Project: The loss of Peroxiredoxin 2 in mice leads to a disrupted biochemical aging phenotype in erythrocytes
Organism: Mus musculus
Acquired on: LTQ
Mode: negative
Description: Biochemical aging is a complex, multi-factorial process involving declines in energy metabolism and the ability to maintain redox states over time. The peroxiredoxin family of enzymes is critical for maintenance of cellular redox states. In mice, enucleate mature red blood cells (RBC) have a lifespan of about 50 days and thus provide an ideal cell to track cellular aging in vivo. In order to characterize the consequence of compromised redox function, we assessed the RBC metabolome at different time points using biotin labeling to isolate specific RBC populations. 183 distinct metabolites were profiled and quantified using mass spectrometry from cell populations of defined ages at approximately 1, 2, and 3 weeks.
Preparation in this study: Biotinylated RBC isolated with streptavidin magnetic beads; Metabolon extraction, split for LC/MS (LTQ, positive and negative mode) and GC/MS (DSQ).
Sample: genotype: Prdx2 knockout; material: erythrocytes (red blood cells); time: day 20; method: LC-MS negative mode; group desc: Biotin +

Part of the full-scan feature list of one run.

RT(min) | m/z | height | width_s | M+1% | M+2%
5.59 | 463.6 | 8.4e3 | 5 | - | -
5.59 | 904.3 | 7.0e3 | 2 | - | -
5.59 | 465.9 | 6.2e3 | 5 | 49 | -
5.59 | 592.5 | 4.3e3 | 3 | - | -
5.59 | 895.1 | 4.2e3 | 6 | - | -
5.60 | 599.5 | 1.1e4 | 3 | - | -
5.60 | 328.6 | 1.1e4 | 3 | - | -
5.60 | 263.4 | 6.7e3 | 4 | - | -
5.60 | 329.8 | 5.8e3 | 2 | - | -
5.60 | 669.7 | 4.8e3 | 3 | - | -
5.60 | 909.0 | 1.1e4 | 5 | - | -
5.60 | 382.1 | 1.0e4 | 2 | - | -
5.60 | 678.4 | 8.2e3 | 5 | - | -
5.60 | 714.3 | 6.2e3 | 4 | - | -
5.60 | 623.4 | 6.2e3 | 3 | - | -
5.60 | 613.3 | 4.4e3 | 3 | - | -
5.60 | 593.8 | 4.0e3 | 3 | - | -
5.61 | 117.1 | 1.4e4 | 2 | - | -
5.61 | 528.5 | 1.4e4 | 2 | - | -
5.61 | 869.1 | 1.4e4 | 4 | - | -
5.61 | 720.6 | 1.3e4 | 3 | - | -
5.61 | 114.2 | 1.2e4 | 8 | - | -
5.61 | 471.2 | 8.7e3 | 7 | - | -
5.61 | 272.4 | 8.5e3 | 2 | - | -
5.61 | 483.5 | 8.4e3 | 4 | - | -
5.61 | 437.4 | 7.9e3 | 4 | - | -
5.61 | 116.2 | 7.4e3 | 16 | - | -
5.61 | 892.1 | 6.8e3 | 4 | - | -
5.61 | 308.3 | 4.9e3 | 4 | - | -
5.62 | 574.3 | 1.6e4 | 2 | - | -
5.62 | 818.3 | 1.6e4 | 6 | - | -
5.62 | 829.4 | 1.5e4 | 4 | - | -
5.62 | 452.1 | 1.4e4 | 1 | - | -
5.62 | 440.5 | 1.3e4 | 5 | - | -
5.62 | 111.1 | 1.2e4 | 5 | - | -
5.62 | 667.3 | 1.2e4 | 3 | - | -
5.62 | 936.4 | 1.1e4 | 2 | - | -
5.62 | 265.3 | 9.7e3 | 4 | - | -
5.62 | 838.0 | 9.3e3 | 4 | - | -
5.62 | 826.6 | 9.1e3 | 5 | - | -
5.62 | 455.1 | 8.8e3 | 5 | - | -
5.62 | 486.8 | 7.6e3 | 2 | - | -
5.62 | 504.5 | 4.9e3 | 3 | - | -
5.62 | 212.1 | 1.6e4 | 2 | - | -
5.62 | 469.3 | 1.5e4 | 3 | - | -
5.62 | 872.4 | 1.4e4 | 5 | - | -
5.62 | 415.4 | 1.4e4 | 4 | - | -
5.62 | 342.5 | 1.4e4 | 5 | - | -
5.62 | 722.2 | 1.3e4 | 2 | - | -
5.62 | 738.4 | 1.3e4 | 3 | - | -
5.62 | 826.0 | 1.1e4 | 3 | - | -
5.62 | 408.4 | 1.0e4 | 5 | - | -
5.62 | 474.6 | 9.9e3 | 7 | - | -
5.62 | 910.5 | 9.6e3 | 3 | - | -
5.62 | 456.2 | 8.1e3 | 2 | - | -
5.62 | 444.3 | 7.1e3 | 5 | - | -
5.63 | 526.3 | 1.6e4 | 2 | - | -
5.63 | 410.4 | 1.5e4 | 2 | - | -
5.63 | 530.5 | 1.3e4 | 2 | - | -
5.63 | 141.1 | 1.3e4 | 2 | - | -
5.63 | 878.7 | 1.3e4 | 4 | 43 | -
5.63 | 575.2 | 1.2e4 | 2 | - | -
5.63 | 233.1 | 1.2e4 | 3 | - | -
5.63 | 541.7 | 1.1e4 | 4 | - | -
5.63 | 138.1 | 1.0e4 | 9 | - | -
5.63 | 422.3 | 1.0e4 | 2 | - | -
5.63 | 377.4 | 1.0e4 | 6 | - | -
5.63 | 126.2 | 1.0e4 | 2 | - | -
5.63 | 709.3 | 9.9e3 | 7 | - | -
5.63 | 505.2 | 9.2e3 | 5 | - | -
5.63 | 676.7 | 8.8e3 | 2 | - | -
5.63 | 192.2 | 7.7e3 | 2 | - | -
5.63 | 856.1 | 6.9e3 | 4 | - | -
5.63 | 453.1 | 6.8e3 | 3 | - | -
5.63 | 668.7 | 6.1e3 | 2 | - | -
5.63 | 598.4 | 5.8e3 | 2 | - | -
5.63 | 940.7 | 5.5e3 | 2 | - | -
5.64 | 856.5 | 1.2e4 | 9 | - | -
5.64 | 226.2 | 1.2e4 | 4 | - | -
5.64 | 616.2 | 1.1e4 | 4 | - | -
5.64 | 666.4 | 1.0e4 | 5 | - | -
5.64 | 693.7 | 9.6e3 | 3 | - | -
5.64 | 273.1 | 6.6e3 | 3 | - | -
5.64 | 688.4 | 6.5e3 | 2 | - | -
5.64 | 742.4 | 5.0e3 | 4 | - | -
5.64 | 257.3 | 1.5e4 | 4 | - | -
5.64 | 632.7 | 1.3e4 | 3 | - | -
5.64 | 597.1 | 1.1e4 | 2 | - | -
5.64 | 394.7 | 1.0e4 | 2 | - | -
5.64 | 168.2 | 8.5e3 | 3 | - | -
5.64 | 224.1 | 6.7e3 | 4 | - | -
5.64 | 918.4 | 6.4e3 | 3 | - | -
5.65 | 908.1 | 1.6e4 | 2 | - | -
5.65 | 397.8 | 1.3e4 | 2 | - | -
5.65 | 392.3 | 1.1e4 | 3 | - | -
5.65 | 421.2 | 1.1e4 | 6 | - | -
5.65 | 443.2 | 1.0e4 | 7 | - | -
5.65 | 242.3 | 9.9e3 | 2 | - | -
5.65 | 477.4 | 9.9e3 | 8 | - | -
5.65 | 570.0 | 8.0e3 | 2 | - | -
